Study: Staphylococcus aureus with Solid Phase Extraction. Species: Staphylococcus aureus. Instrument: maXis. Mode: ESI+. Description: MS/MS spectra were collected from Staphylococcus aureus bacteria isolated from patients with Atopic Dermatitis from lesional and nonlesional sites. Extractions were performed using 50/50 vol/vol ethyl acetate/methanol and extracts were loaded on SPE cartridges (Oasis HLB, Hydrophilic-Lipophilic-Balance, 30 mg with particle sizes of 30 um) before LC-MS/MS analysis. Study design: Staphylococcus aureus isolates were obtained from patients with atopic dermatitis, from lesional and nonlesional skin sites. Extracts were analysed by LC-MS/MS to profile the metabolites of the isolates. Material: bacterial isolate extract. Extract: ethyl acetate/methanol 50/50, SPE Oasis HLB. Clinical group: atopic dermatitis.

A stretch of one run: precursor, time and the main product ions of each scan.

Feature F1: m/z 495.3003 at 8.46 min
90.978  14; 282.812  8; 284.809  7; 311.256  11; 332.370  6; 344.806  9; 365.301  11; 410.003  6; 430.157  4; 481.296  12; 493.205  14; 493.250  10; 495.298  100

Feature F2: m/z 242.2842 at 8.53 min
185.892  80; 223.166  100

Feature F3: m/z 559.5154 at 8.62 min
87.041  18; 117.090  12; 216.936  7; 246.918  4; 420.879  5; 421.027  11; 442.859  4; 515.323  11; 543.444  9; 556.362  9; 556.455  9; 559.520  100

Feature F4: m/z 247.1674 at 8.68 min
84.051  19; 124.085  100; 247.169  70

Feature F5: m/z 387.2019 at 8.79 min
131.108  7; 193.078  18; 221.114  27; 223.035  17; 283.159  8; 296.033  32; 318.050  7; 318.992  23; 329.189  14; 361.950  7; 385.255  28; 387.201  100

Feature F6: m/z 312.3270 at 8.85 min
98.094  25; 209.187  22; 237.111  9; 286.795  4; 294.318  19; 303.753  7; 309.379  9; 310.730  7; 312.330  100

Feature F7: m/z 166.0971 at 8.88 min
124.086  19; 166.096  100

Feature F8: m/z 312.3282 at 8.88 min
181.085  100; 270.279  46; 271.281  13; 310.303  36

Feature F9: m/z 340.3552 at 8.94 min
83.049  70; 97.103  91; 200.198  39; 224.208  38; 236.081  38; 282.276  37; 285.288  38; 312.324  47; 321.317  58; 338.348  100

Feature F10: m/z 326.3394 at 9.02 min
193.090  16; 242.973  20; 251.165  4; 251.316  4; 270.273  22; 281.901  13; 326.337  100

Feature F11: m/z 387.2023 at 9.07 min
107.973  25; 190.904  26; 253.113  19; 329.162  13; 376.806  5; 385.253  72; 385.284  31; 387.203  100

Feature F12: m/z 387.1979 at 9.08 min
221.120  18; 225.142  5; 283.152  5; 385.166  13; 385.287  5; 387.198  100

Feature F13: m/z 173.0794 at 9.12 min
80.916  5; 173.081  100

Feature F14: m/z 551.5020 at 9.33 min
96.971  4; 97.126  7; 146.817  4; 243.237  14; 267.083  15; 345.240  10; 347.811  4; 369.227  8; 374.025  3; 533.974  8; 542.137  5; 547.892  4; 551.508  100

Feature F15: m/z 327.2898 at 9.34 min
95.087  21; 261.895  13; 269.129  8; 283.155  9; 304.855  4; 309.237  16; 327.287  100

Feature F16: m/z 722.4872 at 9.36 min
203.136  9; 307.119  7; 327.074  20; 383.155  20; 439.198  22; 440.211  11; 493.400  7; 495.271  46; 496.258  7; 551.332  33; 553.340  7; 607.396  16; 608.405  8; 609.402  7; 663.453  100; 664.452  40; 665.470  7; 685.449  31

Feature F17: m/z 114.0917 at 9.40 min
113.042  6; 114.021  15; 114.091  100

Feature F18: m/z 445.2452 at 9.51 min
104.071  12; 362.192  5; 383.167  8; 399.240  8; 421.939  14; 443.216  11; 443.323  15; 445.242  100

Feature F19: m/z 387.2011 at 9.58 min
160.080  6; 198.084  11; 235.041  11; 240.232  7; 280.236  10; 340.246  4; 346.020  9; 384.729  6; 385.186  10; 385.250  31; 387.202  100

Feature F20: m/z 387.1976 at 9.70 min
283.145  21; 311.117  4; 341.178  11; 341.208  13; 343.052  12; 344.119  12; 358.805  7; 384.995  6; 385.257  17; 387.195  100

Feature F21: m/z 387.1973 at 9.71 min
184.886  15; 197.064  20; 198.027  13; 328.018  12; 329.184  6; 339.335  10; 341.199  28; 342.209  19; 345.064  13; 368.244  13; 371.091  14; 371.829  4; 385.245  11; 385.293  17; 387.202  100

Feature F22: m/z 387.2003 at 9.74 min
123.048  19; 183.051  16; 197.043  22; 224.058  20; 255.117  15; 268.091  16; 330.160  13; 338.816  13; 341.193  24; 385.260  15; 385.284  12; 387.200  100

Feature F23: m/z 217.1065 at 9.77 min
135.054  100

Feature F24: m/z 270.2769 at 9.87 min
129.978  13; 144.765  5; 270.279  100

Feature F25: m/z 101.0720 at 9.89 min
100.113  15; 100.775  7; 101.068  100

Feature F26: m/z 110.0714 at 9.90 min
99.503  15; 110.072  100

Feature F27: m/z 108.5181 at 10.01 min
86.995  100; 90.941  83; 98.015  83; 99.949  84

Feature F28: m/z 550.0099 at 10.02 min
113.964  28; 115.959  66; 116.965  31; 131.975  27; 133.969  100; 227.940  34; 229.925  25; 232.928  28; 247.937  26; 250.915  32; 259.941  24; 299.937  25; 320.922  25; 508.965  24; 526.982  56; 527.479  35; 545.954  38; 545.993  30
